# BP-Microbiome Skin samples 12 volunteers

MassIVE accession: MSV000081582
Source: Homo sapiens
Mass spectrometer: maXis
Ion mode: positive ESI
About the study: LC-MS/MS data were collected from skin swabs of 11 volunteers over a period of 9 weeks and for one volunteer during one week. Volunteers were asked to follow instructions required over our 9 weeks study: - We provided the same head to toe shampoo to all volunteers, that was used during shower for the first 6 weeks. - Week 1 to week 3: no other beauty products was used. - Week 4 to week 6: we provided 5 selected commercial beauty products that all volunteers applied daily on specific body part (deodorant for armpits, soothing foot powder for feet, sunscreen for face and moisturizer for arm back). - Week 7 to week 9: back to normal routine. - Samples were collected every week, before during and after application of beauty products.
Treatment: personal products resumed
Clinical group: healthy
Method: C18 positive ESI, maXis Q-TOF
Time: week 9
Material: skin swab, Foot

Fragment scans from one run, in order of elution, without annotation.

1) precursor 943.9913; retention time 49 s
ProductMz:
200.042; 341.918; 569.010; 668.388; 689.599; 694.960; 769.846; 799.666; 879.885; 943.990
Relative intensity:
0.218; 0.226; 0.214; 0.226; 0.230; 0.250; 0.222; 0.194; 0.206; 1.000

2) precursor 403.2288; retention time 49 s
ProductMz:
85.100; 158.091; 171.135; 187.108; 194.090; 224.027; 233.121; 373.212; 401.160; 403.227
Relative intensity:
0.211; 0.211; 0.211; 0.223; 0.269; 0.347; 0.227; 0.260; 0.207; 1.000

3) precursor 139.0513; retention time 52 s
ProductMz:
84.963; 98.956; 102.969; 111.041; 112.072; 116.969; 120.980; 121.026; 121.042; 139.054
Relative intensity:
0.422; 0.453; 0.445; 0.531; 0.180; 0.406; 0.414; 0.359; 1.000; 0.664

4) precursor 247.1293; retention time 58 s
ProductMz:
120.081; 132.103; 166.090; 201.117; 201.149; 210.901; 211.184; 212.087; 229.116; 247.132
Relative intensity:
0.595; 0.871; 0.500; 0.457; 0.500; 0.448; 0.474; 0.561; 1.000; 0.715

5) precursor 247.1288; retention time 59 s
ProductMz:
97.990; 104.051; 132.104; 141.101; 143.115; 187.111; 212.096; 214.094; 229.150; 247.127
Relative intensity:
0.220; 0.256; 0.780; 0.273; 0.260; 0.265; 0.448; 0.332; 0.287; 1.000

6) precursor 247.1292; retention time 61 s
ProductMz:
132.104; 133.109; 158.119; 162.005; 166.081; 195.057; 229.118; 230.071; 230.113; 247.128
Relative intensity:
1.000; 0.487; 0.346; 0.340; 0.385; 0.378; 0.359; 0.372; 0.340; 0.949

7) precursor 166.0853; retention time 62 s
ProductMz:
95.052; 103.056; 107.049; 120.080; 124.003; 124.087; 127.077; 131.106; 138.981; 166.088
Relative intensity:
0.492; 0.614; 0.515; 0.773; 0.538; 0.651; 0.477; 0.402; 0.500; 1.000

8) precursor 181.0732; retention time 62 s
ProductMz:
89.941; 97.971; 98.960; 105.033; 113.968; 130.986; 141.056; 141.960; 158.973; 159.969
Relative intensity:
0.437; 0.664; 0.487; 0.428; 0.420; 0.513; 0.504; 0.815; 0.428; 1.000

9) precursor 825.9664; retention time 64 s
ProductMz:
254.106; 267.889; 297.928; 451.928; 467.979; 617.235; 695.945; 710.060; 823.415; 825.964
Relative intensity:
0.144; 0.141; 0.141; 0.138; 0.153; 0.183; 0.234; 0.141; 0.147; 1.000

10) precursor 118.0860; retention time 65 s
ProductMz:
116.965; 117.962; 118.063; 118.086
Relative intensity:
0.428; 0.204; 0.244; 1.000

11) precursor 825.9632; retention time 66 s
ProductMz:
247.892; 263.899; 337.896; 391.940; 490.010; 548.956; 558.409; 693.943; 823.005; 825.961
Relative intensity:
0.117; 0.176; 0.147; 0.135; 0.120; 0.127; 0.125; 0.200; 0.154; 1.000

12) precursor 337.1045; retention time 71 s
ProductMz:
89.057; 160.093; 214.173; 214.822; 264.956; 301.058; 318.123; 319.006; 329.198; 337.109
Relative intensity:
0.565; 0.356; 0.435; 0.391; 0.435; 0.417; 0.417; 0.539; 0.417; 1.000

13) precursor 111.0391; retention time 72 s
ProductMz:
87.004; 88.023; 96.032; 97.028; 99.016; 101.008; 101.959; 105.013; 108.020
Relative intensity:
0.707; 0.620; 0.793; 0.424; 0.696; 0.348; 0.163; 0.663; 1.000

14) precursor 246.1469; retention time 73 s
ProductMz:
116.072; 121.072; 170.058; 170.917; 183.116; 193.127; 217.127; 222.927; 229.122; 229.180
Relative intensity:
0.633; 0.504; 0.624; 0.605; 1.000; 0.523; 0.569; 0.615; 0.477; 0.486

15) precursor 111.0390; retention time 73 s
ProductMz:
74.978; 96.012; 97.032; 97.081; 99.013; 99.063; 101.042; 102.031; 102.045; 108.020
Relative intensity:
0.595; 1.000; 0.874; 0.114; 0.874; 0.165; 0.380; 0.848; 0.215; 0.658

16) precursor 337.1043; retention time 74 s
ProductMz:
115.048; 120.077; 159.101; 166.089; 199.096; 222.103; 261.055; 319.280; 320.300; 335.318
Relative intensity:
1.000; 0.794; 0.587; 0.857; 0.746; 0.809; 0.698; 0.746; 0.746; 0.698

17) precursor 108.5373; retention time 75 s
ProductMz:
98.511
Relative intensity:
1.000

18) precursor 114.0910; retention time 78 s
ProductMz:
102.021; 114.094
Relative intensity:
0.471; 1.000

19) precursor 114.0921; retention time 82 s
ProductMz:
76.053; 114.093
Relative intensity:
0.046; 1.000

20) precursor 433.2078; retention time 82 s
ProductMz:
188.072; 189.077; 198.107; 205.092; 205.122; 227.081; 233.908; 235.058; 238.073; 303.146
Relative intensity:
1.000; 0.379; 0.299; 0.345; 0.379; 0.396; 0.351; 0.368; 0.351; 0.299

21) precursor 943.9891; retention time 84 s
ProductMz:
159.093; 249.055; 533.068; 689.719; 728.308; 737.031; 830.687; 863.778; 932.073; 943.993
Relative intensity:
0.173; 0.154; 0.229; 0.114; 0.137; 0.124; 0.131; 0.180; 0.131; 1.000

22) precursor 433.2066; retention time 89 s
ProductMz:
184.177; 188.069; 189.078; 190.152; 205.097; 206.097; 215.131; 312.756; 339.807; 426.854
Relative intensity:
0.313; 1.000; 0.303; 0.292; 0.741; 0.270; 0.335; 0.362; 0.260; 0.276

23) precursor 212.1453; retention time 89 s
ProductMz:
130.093; 143.995; 149.008; 149.059; 149.963; 150.065; 176.101; 195.063; 195.138; 196.125
Relative intensity:
1.000; 0.822; 0.644; 0.575; 0.082; 0.685; 0.575; 0.493; 0.904; 0.521

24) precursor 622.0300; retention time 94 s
ProductMz:
186.006; 309.275; 315.010; 406.846; 476.989; 493.126; 505.256; 521.121; 588.865; 622.024
Relative intensity:
0.362; 0.394; 0.386; 0.339; 0.433; 0.465; 0.425; 0.370; 0.417; 1.000

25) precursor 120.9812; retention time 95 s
ProductMz:
83.066; 84.959; 103.042; 114.153; 120.983
Relative intensity:
0.056; 1.000; 0.389; 0.157; 0.621

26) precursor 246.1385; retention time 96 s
ProductMz:
132.103; 174.139; 183.110; 193.088; 211.113; 211.135; 227.189; 229.041; 229.119; 230.124
Relative intensity:
0.496; 0.600; 0.957; 0.461; 0.539; 0.478; 0.609; 0.626; 0.939; 1.000

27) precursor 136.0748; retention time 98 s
ProductMz:
84.197; 98.816; 99.950; 136.075
Relative intensity:
0.491; 0.054; 0.428; 1.000

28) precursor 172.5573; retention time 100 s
ProductMz:
109.097; 114.092; 114.114; 115.102; 115.969; 125.966; 132.035; 149.944; 157.106; 162.005
Relative intensity:
0.251; 1.000; 0.216; 0.509; 0.251; 0.216; 0.305; 0.258; 0.275; 0.371

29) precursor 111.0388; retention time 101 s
ProductMz:
87.003; 96.003; 99.016; 100.032
Relative intensity:
0.960; 0.520; 1.000; 0.800

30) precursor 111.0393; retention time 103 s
ProductMz:
74.978; 87.001; 87.016; 99.013; 108.017; 108.080
Relative intensity:
0.535; 0.379; 0.388; 1.000; 0.759; 0.121

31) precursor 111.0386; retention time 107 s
ProductMz:
74.958; 87.006; 88.009; 96.012; 99.012
Relative intensity:
0.943; 1.000; 0.872; 0.614; 0.743

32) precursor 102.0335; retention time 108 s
ProductMz:
84.961; 87.983; 88.023; 97.028
Relative intensity:
0.375; 0.264; 1.000; 0.403

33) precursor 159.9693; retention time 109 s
ProductMz:
90.948; 97.100; 97.968; 131.976; 137.989; 138.955; 141.095; 141.961; 149.987; 159.972
Relative intensity:
0.504; 0.423; 0.541; 0.496; 0.478; 0.459; 0.541; 0.748; 0.432; 1.000

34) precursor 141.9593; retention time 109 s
ProductMz:
106.959; 113.095; 115.108; 117.964; 118.962; 120.980; 125.092; 130.032
Relative intensity:
0.380; 0.388; 0.116; 0.542; 0.372; 0.403; 1.000; 0.527

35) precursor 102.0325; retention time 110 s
ProductMz:
79.018; 84.961; 88.024
Relative intensity:
0.844; 0.909; 1.000

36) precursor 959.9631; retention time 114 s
ProductMz:
355.908; 431.164; 431.491; 628.268; 653.297; 788.758; 807.622; 832.929; 957.990; 958.084
Relative intensity:
0.397; 0.478; 0.360; 0.448; 0.471; 0.375; 0.427; 0.419; 1.000; 0.390

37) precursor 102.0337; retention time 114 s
ProductMz:
88.026; 99.529
Relative intensity:
0.508; 1.000

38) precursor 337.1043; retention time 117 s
ProductMz:
151.100; 156.086; 186.119; 201.086; 221.090; 225.884; 237.852; 240.841; 258.009; 337.100
Relative intensity:
0.435; 0.676; 0.509; 0.509; 0.491; 0.611; 0.472; 0.472; 0.491; 1.000

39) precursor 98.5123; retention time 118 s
ProductMz:
79.016; 87.001; 88.024
Relative intensity:
0.667; 0.544; 1.000

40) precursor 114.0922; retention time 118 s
ProductMz:
113.074; 113.989; 114.070; 114.094
Relative intensity:
0.165; 0.184; 0.227; 1.000

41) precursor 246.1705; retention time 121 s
ProductMz:
95.086; 114.055; 144.103; 187.099; 188.072; 211.091; 228.137; 229.092; 229.134; 246.173
Relative intensity:
0.329; 0.423; 0.362; 0.349; 0.751; 0.329; 0.356; 0.329; 0.315; 1.000

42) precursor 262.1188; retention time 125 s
ProductMz:
115.089; 120.080; 132.082; 146.057; 170.063; 188.064; 205.095; 214.024; 217.139; 243.108
Relative intensity:
0.318; 0.358; 0.381; 0.330; 1.000; 0.580; 0.614; 0.426; 0.318; 0.398

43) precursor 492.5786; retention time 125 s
ProductMz:
173.130; 241.107; 265.176; 317.173; 331.062; 365.669; 413.901; 432.253; 480.564; 490.212
Relative intensity:
0.677; 0.740; 0.750; 0.688; 0.667; 0.688; 0.688; 1.000; 0.677; 0.750

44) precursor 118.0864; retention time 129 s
ProductMz:
116.967; 117.835; 117.977; 118.044; 118.087
Relative intensity:
0.134; 0.216; 0.085; 0.120; 1.000

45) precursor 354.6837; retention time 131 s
ProductMz:
121.074; 201.146; 214.155; 240.175; 272.145; 309.135; 327.178; 352.179; 353.168; 354.685
Relative intensity:
0.504; 0.504; 0.566; 0.504; 0.513; 0.469; 0.460; 0.620; 0.460; 1.000

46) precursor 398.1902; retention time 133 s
ProductMz:
167.070; 167.110; 287.157; 308.196; 313.199; 324.057; 352.189; 355.192; 396.200; 398.192
Relative intensity:
0.389; 0.238; 0.215; 0.272; 0.257; 0.226; 0.287; 0.234; 0.272; 1.000

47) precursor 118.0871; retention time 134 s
ProductMz:
86.909; 100.996; 118.088
Relative intensity:
0.017; 0.108; 1.000

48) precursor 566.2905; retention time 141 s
ProductMz:
233.133; 251.133; 255.118; 322.181; 337.112; 373.043; 388.680; 403.237; 539.292; 566.290
Relative intensity:
0.396; 0.364; 0.342; 0.353; 0.348; 0.332; 0.364; 0.620; 0.337; 1.000

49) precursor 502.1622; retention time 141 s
ProductMz:
186.084; 188.066; 243.031; 270.175; 270.989; 287.052; 389.182; 442.875; 491.252; 502.158
Relative intensity:
0.196; 0.192; 0.180; 0.189; 0.174; 0.180; 0.180; 0.205; 0.240; 1.000

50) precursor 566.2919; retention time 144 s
ProductMz:
157.096; 225.060; 267.112; 341.187; 361.073; 384.112; 403.236; 455.116; 531.175; 566.289
Relative intensity:
0.270; 0.251; 0.256; 0.298; 0.270; 0.321; 0.256; 0.321; 0.321; 1.000

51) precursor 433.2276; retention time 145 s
ProductMz:
159.112; 185.058; 203.065; 224.169; 231.173; 284.125; 285.138; 302.132; 303.148; 426.402
Relative intensity:
0.600; 0.592; 0.664; 0.576; 1.000; 0.680; 0.760; 0.992; 0.760; 0.536

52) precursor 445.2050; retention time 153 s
ProductMz:
115.093; 120.079; 149.088; 175.075; 193.082; 249.093; 265.144; 266.149; 308.960; 349.049
Relative intensity:
0.156; 0.130; 0.140; 0.133; 0.272; 0.165; 1.000; 0.188; 0.158; 0.158

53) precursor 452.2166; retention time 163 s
ProductMz:
108.053; 129.107; 134.071; 177.095; 226.120; 230.159; 256.027; 364.670; 406.218; 452.220
Relative intensity:
0.130; 0.163; 0.167; 0.154; 0.150; 0.156; 0.150; 0.154; 0.207; 1.000

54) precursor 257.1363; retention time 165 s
ProductMz:
160.120; 177.113; 233.075; 239.126; 239.155; 240.169; 241.162; 242.046; 242.102; 257.137
Relative intensity:
0.120; 0.132; 0.132; 0.118; 0.139; 0.139; 0.116; 0.159; 0.130; 1.000

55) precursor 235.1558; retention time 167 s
ProductMz:
111.041; 125.090; 143.105; 155.071; 174.081; 199.090; 200.073; 217.106; 217.146; 219.141
Relative intensity:
0.317; 0.378; 0.299; 0.311; 0.299; 0.335; 0.384; 1.000; 0.902; 0.287

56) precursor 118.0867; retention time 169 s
ProductMz:
86.747; 118.086
Relative intensity:
0.152; 1.000

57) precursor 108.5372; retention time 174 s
ProductMz:
97.514; 98.017; 98.513; 98.534; 99.574
Relative intensity:
0.272; 0.097; 1.000; 0.256; 0.087

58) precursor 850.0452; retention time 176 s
ProductMz:
258.156; 318.988; 328.175; 329.971; 365.190; 505.135; 549.151; 590.341; 708.208; 808.007
Relative intensity:
0.265; 0.248; 0.282; 0.295; 0.261; 0.560; 0.299; 0.261; 0.291; 1.000

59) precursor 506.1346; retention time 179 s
ProductMz:
114.099; 173.078; 194.059; 205.069; 209.189; 270.139; 285.132; 365.129; 375.138; 503.104
Relative intensity:
0.779; 0.819; 0.779; 0.961; 0.792; 0.974; 1.000; 0.819; 0.922; 0.779

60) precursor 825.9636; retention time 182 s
ProductMz:
109.066; 163.079; 310.125; 344.115; 359.118; 604.182; 693.961; 779.273; 779.420; 825.961
Relative intensity:
0.648; 0.508; 0.570; 0.562; 0.461; 0.477; 0.547; 0.523; 0.586; 1.000
